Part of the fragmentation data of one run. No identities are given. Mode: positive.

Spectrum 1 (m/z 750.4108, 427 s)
#Ion m/z	Rel. Int. [%]
712.3751	23
711.3726	47
710.3745	47
709.3803	100
695.3392	29
553.3815	22
413.2873	22
387.2045	20
377.0419	19
375.0850	20
307.1883	21
277.1335	21
184.8956	20
182.8956	19

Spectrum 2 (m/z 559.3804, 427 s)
#Ion m/z	Rel. Int. [%]
559.3810	100
445.2168	9
405.3146	8
398.7099	8
371.1215	9
324.1726	9
311.2871	7
275.2681	9
274.0278	9
216.1287	12
205.1951	11
202.0878	9
192.0134	8
165.1619	8

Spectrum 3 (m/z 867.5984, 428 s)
#Ion m/z	Rel. Int. [%]
867.5874	100
864.5907	25
751.6537	25
606.5309	25
553.3797	41
549.8945	31
509.6597	28
483.2874	29
481.3902	25
393.9747	25
360.3398	24
295.1862	31
269.2841	34
117.0900	40

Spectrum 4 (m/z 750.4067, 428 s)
#Ion m/z	Rel. Int. [%]
712.3762	42
711.3740	46
710.3790	66
709.3765	100
695.3979	29
693.3524	41
525.2618	26
505.2075	27
487.8400	27
359.2092	32
351.2153	29
284.8004	28
248.2055	26
198.7964	25

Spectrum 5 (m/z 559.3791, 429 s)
#Ion m/z	Rel. Int. [%]
559.3769	100
556.8481	32
483.9971	36
413.1870	39
342.1105	34
271.2216	33
205.0927	34
191.1705	31
184.8913	38
182.8932	30
165.0982	41
133.9850	35
123.1145	34
99.0384	34

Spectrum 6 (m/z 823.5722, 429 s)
#Ion m/z	Rel. Int. [%]
823.5737	100
669.6573	11
547.3589	14
504.7340	11
498.1997	11
486.4392	12
480.2822	11
478.7262	14
471.2218	12
441.3159	13
272.0515	11
213.1256	10
178.9071	11
128.9575	12

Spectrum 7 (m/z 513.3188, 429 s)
#Ion m/z	Rel. Int. [%]
511.2997	83
493.3779	80
477.4293	96
469.3873	93
435.1907	93
411.2472	78
401.1624	78
383.1840	100
381.3177	89
376.3087	78
339.1313	78
325.1411	91
193.0603	80
107.0810	80

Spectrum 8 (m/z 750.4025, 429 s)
#Ion m/z	Rel. Int. [%]
712.3793	30
711.3687	75
710.3731	46
709.3868	100
695.3481	31
693.3483	48
687.9784	30
550.5347	24
523.3437	21
481.2729	22
387.2217	25
215.1236	24
140.0658	22
115.0744	23

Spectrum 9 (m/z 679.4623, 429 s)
#Ion m/z	Rel. Int. [%]
677.4897	100
489.3100	58
480.2643	59
474.0691	74
472.7482	59
439.2151	62
378.3385	62
307.1470	66
286.1292	67
256.0753	58
207.9101	60
203.0484	59
149.1311	82
130.9542	77

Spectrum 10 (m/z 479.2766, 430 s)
#Ion m/z	Rel. Int. [%]
479.2778	100
439.2274	32
437.3148	29
318.2794	28
307.1154	32
281.1978	32
261.1517	32
243.1408	35
229.1776	34
226.1654	36
200.1431	37
187.1327	29
163.1499	28
123.1167	28

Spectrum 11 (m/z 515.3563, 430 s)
#Ion m/z	Rel. Int. [%]
515.3520	100
513.4145	13
479.3228	14
476.3207	14
469.2921	14
393.7300	14
356.8631	13
300.8792	12
287.8453	15
259.2318	12
217.1279	13
212.1067	14
158.9695	14
143.0186	15

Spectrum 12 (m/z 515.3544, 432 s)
#Ion m/z	Rel. Int. [%]
515.3519	100
469.3391	24
441.1605	29
317.3246	27
301.1276	29
296.3389	25
277.1966	28
275.1491	24
263.1172	24
213.1601	24
143.0970	28
137.0992	28
129.9832	24
109.0964	24

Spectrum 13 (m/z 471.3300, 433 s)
#Ion m/z	Rel. Int. [%]
471.3250	100
469.3003	38
405.4267	30
381.3482	45
351.1443	30
311.2765	29
292.8713	28
247.1874	29
247.0622	34
215.1758	42
188.1141	50
121.0997	39
107.0871	34
83.1017	39

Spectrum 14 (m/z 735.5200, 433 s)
#Ion m/z	Rel. Int. [%]
735.5220	100
689.4608	13
655.9184	16
641.4052	13
427.3407	14
370.7648	15
363.3100	18
314.1663	13
272.9316	14
264.8895	17
233.1751	20
226.9441	13
205.0924	16
155.0537	17

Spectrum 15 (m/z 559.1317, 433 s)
#Ion m/z	Rel. Int. [%]
559.1345	100
557.4890	35
536.7970	28
471.3680	26
407.3326	26
360.7348	28
314.1726	36
310.3010	31
266.9993	29
262.1785	26
225.1516	31
220.9335	30
147.1081	26
94.0592	31

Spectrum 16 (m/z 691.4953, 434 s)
#Ion m/z	Rel. Int. [%]
691.4930	100
663.9570	9
553.3948	13
523.7442	9
473.1375	10
313.1971	10
313.1725	15
249.1662	8
247.0969	8
226.9473	8
182.0757	8
171.1134	8
169.8089	10
140.0728	8

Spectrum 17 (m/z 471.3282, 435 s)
#Ion m/z	Rel. Int. [%]
471.3266	100
460.0419	29
456.3905	27
243.2045	22
231.8976	24
203.1816	32
201.1525	23
183.0978	26
169.0989	22
148.1215	22
147.0407	22
125.0923	28
119.0865	23
95.0833	28

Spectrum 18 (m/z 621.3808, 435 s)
#Ion m/z	Rel. Int. [%]
618.4459	87
605.3946	70
555.3412	84
479.3664	77
467.2334	66
364.2784	95
314.1948	89
313.1747	95
311.2927	100
306.1187	66
240.2276	70
233.1906	72
205.0014	69
175.1518	64

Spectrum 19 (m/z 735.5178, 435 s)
#Ion m/z	Rel. Int. [%]
735.5079	100
720.8393	49
701.7981	57
553.3849	64
458.3060	49
438.7646	62
357.1189	49
274.9778	47
252.1504	72
210.1171	76
210.0796	66
195.0733	62
184.8878	83
158.9544	53

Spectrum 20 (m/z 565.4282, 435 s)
#Ion m/z	Rel. Int. [%]
565.4219	27
563.5138	20
563.3752	100
563.1291	19
546.4976	22
523.3024	18
522.4013	26
441.3700	24
418.2108	19
325.2414	29
244.0868	21
214.1990	19
212.1647	26
196.9515	22

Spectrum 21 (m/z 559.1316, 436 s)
#Ion m/z	Rel. Int. [%]
559.1278	100
556.3312	44
555.3458	49
287.0084	57
285.0291	45
283.0379	48
240.7584	56
209.0336	53
178.9682	58
169.1170	45
165.0060	44
158.9695	44
115.0722	47
66.0088	52

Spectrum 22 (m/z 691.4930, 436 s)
#Ion m/z	Rel. Int. [%]
691.4921	100
688.4498	20
616.3797	21
605.4655	20
602.6453	21
553.3778	34
508.6540	24
378.0634	25
347.2838	21
284.8006	25
283.1705	22
239.1213	20
239.0967	20
169.0057	20

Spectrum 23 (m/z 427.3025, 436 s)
#Ion m/z	Rel. Int. [%]
427.3036	100
425.2903	24
420.2402	26
381.2910	28
369.2222	36
355.2219	26
342.0992	34
340.2940	26
297.1792	30
214.1553	27
158.0973	25
152.9863	30
146.0600	29
105.0292	32

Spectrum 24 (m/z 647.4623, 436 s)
#Ion m/z	Rel. Int. [%]
647.4681	100
644.9026	9
643.6256	8
578.4427	7
561.3962	13
548.6819	7
457.9949	7
445.2758	9
376.0575	7
361.2078	9
242.9283	8
226.9563	8
204.9701	9
159.8390	7

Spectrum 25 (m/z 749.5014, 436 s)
#Ion m/z	Rel. Int. [%]
749.4937	59
712.3820	22
711.3973	27
711.3873	35
711.3640	76
710.3821	46
709.3785	100
693.3480	30
479.9635	20
369.7885	18
313.1669	20
253.0931	19
242.8354	20
157.1427	20

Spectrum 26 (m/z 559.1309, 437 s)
#Ion m/z	Rel. Int. [%]
559.1261	100
518.3373	29
316.1735	32
315.1762	50
279.7310	30
225.0441	26
181.0779	30
148.1578	29
143.0685	29
133.0855	27
121.0668	35
119.0843	29
105.0005	27
73.9137	25

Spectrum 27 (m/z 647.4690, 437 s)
#Ion m/z	Rel. Int. [%]
647.4629	100
632.6492	8
620.8993	9
585.5394	8
562.8427	8
518.3645	8
513.3601	11
439.1438	10
411.2629	8
309.2096	9
254.7518	10
233.1874	8
145.9084	8
122.0896	8

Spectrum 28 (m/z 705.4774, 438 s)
#Ion m/z	Rel. Int. [%]
705.4800	100
702.4443	50
702.4129	30
670.3521	23
662.4496	22
545.6832	25
427.2380	24
402.8460	25
331.0860	23
220.9158	22
170.0060	21
158.0973	21
115.0529	26
97.0634	24

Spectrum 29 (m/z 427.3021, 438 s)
#Ion m/z	Rel. Int. [%]
427.3015	100
388.1768	27
350.2871	18
310.2836	20
241.1971	28
211.1019	23
203.1786	20
173.1449	26
157.9421	19
145.0993	20
135.1185	25
123.0437	23
110.0048	21
97.1027	23

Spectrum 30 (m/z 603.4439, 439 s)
#Ion m/z	Rel. Int. [%]
603.4384	100
601.5556	5
574.3564	6
532.6499	5
471.3031	6
420.3173	7
380.8275	6
376.8411	6
265.9498	5
261.1418	6
237.1920	6
205.1608	5
196.9819	7
167.0833	5

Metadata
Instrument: maXis
Study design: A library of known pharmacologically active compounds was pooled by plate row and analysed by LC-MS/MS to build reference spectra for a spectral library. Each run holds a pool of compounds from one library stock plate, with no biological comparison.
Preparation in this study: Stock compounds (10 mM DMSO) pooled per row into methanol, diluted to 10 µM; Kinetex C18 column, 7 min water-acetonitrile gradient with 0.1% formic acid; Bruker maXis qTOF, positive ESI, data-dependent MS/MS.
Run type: standard
Extract: methanol
Dose: 10 µM
Study: NIH Pharmacologically Active Library
MassIVE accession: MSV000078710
